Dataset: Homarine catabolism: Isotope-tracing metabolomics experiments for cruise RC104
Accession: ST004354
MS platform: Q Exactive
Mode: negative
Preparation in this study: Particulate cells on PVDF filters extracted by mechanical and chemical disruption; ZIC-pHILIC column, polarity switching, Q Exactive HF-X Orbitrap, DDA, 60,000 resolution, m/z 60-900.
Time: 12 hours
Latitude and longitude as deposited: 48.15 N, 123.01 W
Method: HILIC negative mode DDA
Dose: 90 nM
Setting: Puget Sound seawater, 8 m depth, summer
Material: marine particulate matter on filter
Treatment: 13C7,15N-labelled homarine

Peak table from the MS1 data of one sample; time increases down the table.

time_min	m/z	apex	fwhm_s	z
16.76	61.9870	9.4e5	13	-
16.80	98.9655	1.1e5	7	-
16.82	214.0808	1.2e5	18	-
16.89	61.0007	1.1e5	13	-
16.91	116.9273	2.0e5	81	-
16.95	105.0445	1.6e5	54	1
16.95	121.0507	1.0e5	21	-
16.97	145.0508	2.1e5	29	-
16.97	131.0351	1.4e5	23	-
16.97	130.0398	1.2e5	29	-
17.02	75.9933	2.5e5	146	-
17.04	214.0809	1.2e5	15	-
17.09	61.0167	1.3e5	15	-
17.20	61.0168	1.4e5	8	-
17.30	107.0350	6.5e5	59	-
17.30	122.0347	1.8e5	22	-
17.30	131.0351	1.3e5	20	-
17.30	118.0398	1.3e5	4	-
17.30	150.0662	1.2e5	25	-
17.30	214.0809	1.1e5	12	-
17.30	133.0508	1.1e5	24	-
17.30	107.0431	1.1e5	61	1
17.36	96.9587	5.8e6	5	-
17.36	136.9389	2.5e5	5	-
17.36	98.9545	2.5e5	5	-
17.40	214.0807	1.1e5	7	-
17.45	61.0006	1.1e5	16	-
17.51	214.0806	1.2e5	5	-
17.54	61.0167	1.1e5	7	-
17.58	61.9870	9.0e5	41	-
17.58	214.0806	1.3e5	5	-
17.62	61.0003	1.0e5	6	-
17.66	61.0006	1.3e5	18	-
17.66	61.0164	1.1e5	5	-
17.73	214.0808	1.4e5	8	-
17.75	98.9655	9.5e4	158	-
17.82	131.0351	1.0e5	9	-
17.84	83.0237	6.1e5	12	-
17.84	91.0288	3.6e5	12	-
18.08	131.0351	1.4e5	15	-
18.08	214.0809	1.2e5	21	-
18.14	61.0007	1.1e5	22	-
18.16	214.0805	1.2e5	9	1
18.29	61.9870	8.4e5	35	-
18.29	214.0807	1.3e5	6	-
18.36	122.0347	1.8e5	33	-
18.43	214.0805	1.1e5	9	-
18.55	214.0805	1.1e5	11	-
18.65	61.0007	1.2e5	12	-
18.75	131.0351	1.3e5	9	-
18.75	61.0005	1.2e5	12	-
18.86	61.0169	1.3e5	5	-
18.94	172.9759	9.5e4	488	-
18.96	61.9870	7.6e5	13	-
18.96	214.0809	1.2e5	22	-
19.01	61.0166	1.2e5	10	-
19.06	214.0805	1.3e5	9	-
19.07	76.9900	3.1e5	56	-
19.07	61.0007	1.2e5	6	-
19.11	61.0168	1.2e5	9	-
19.22	61.9870	8.4e5	7	-
19.27	213.0743	2.3e5	518	-
19.27	214.0808	1.9e5	11	-
19.27	61.0167	1.1e5	9	-
19.27	61.1149	1.1e5	6	-
19.28	61.9870	1.0e6	13	-
19.28	61.0003	1.6e5	7	-
19.34	214.0806	1.6e5	5	1
19.34	61.1150	1.0e5	8	-
19.39	61.0006	1.6e5	13	-
19.41	76.9900	2.8e5	83	-
19.48	131.0351	1.7e5	14	-
19.48	66.0084	1.3e5	5	-
19.48	175.0616	1.3e5	20	-
19.48	125.0344	1.1e5	22	-
19.53	214.0809	1.4e5	18	-
19.53	61.1149	9.5e4	4	-
19.60	61.0007	1.4e5	23	-
19.71	61.0168	1.1e5	12	-
19.75	61.9870	8.3e5	38	-
19.84	214.0810	1.2e5	31	-
19.84	61.1149	9.4e4	26	-
19.93	61.0168	1.3e5	5	-
19.95	145.0508	2.8e5	10	-
19.95	92.0241	2.7e5	12	1
19.95	81.0445	2.5e5	372	-
19.95	122.0347	2.4e5	10	1
19.95	105.0445	2.0e5	105	-
19.95	131.0351	1.6e5	8	-
19.95	130.0398	1.3e5	17	-
19.95	108.0190	1.1e5	8	-
19.95	157.0509	9.6e4	17	-
20.03	61.0166	1.2e5	5	-
20.12	61.0004	1.3e5	9	-
20.32	61.0007	1.2e5	17	-
20.36	214.0801	1.1e5	19	-
20.45	61.9870	6.8e5	10	-
20.49	61.0006	1.2e5	7	-
20.58	61.9870	7.0e5	10	-
20.62	61.0008	1.0e5	5	-
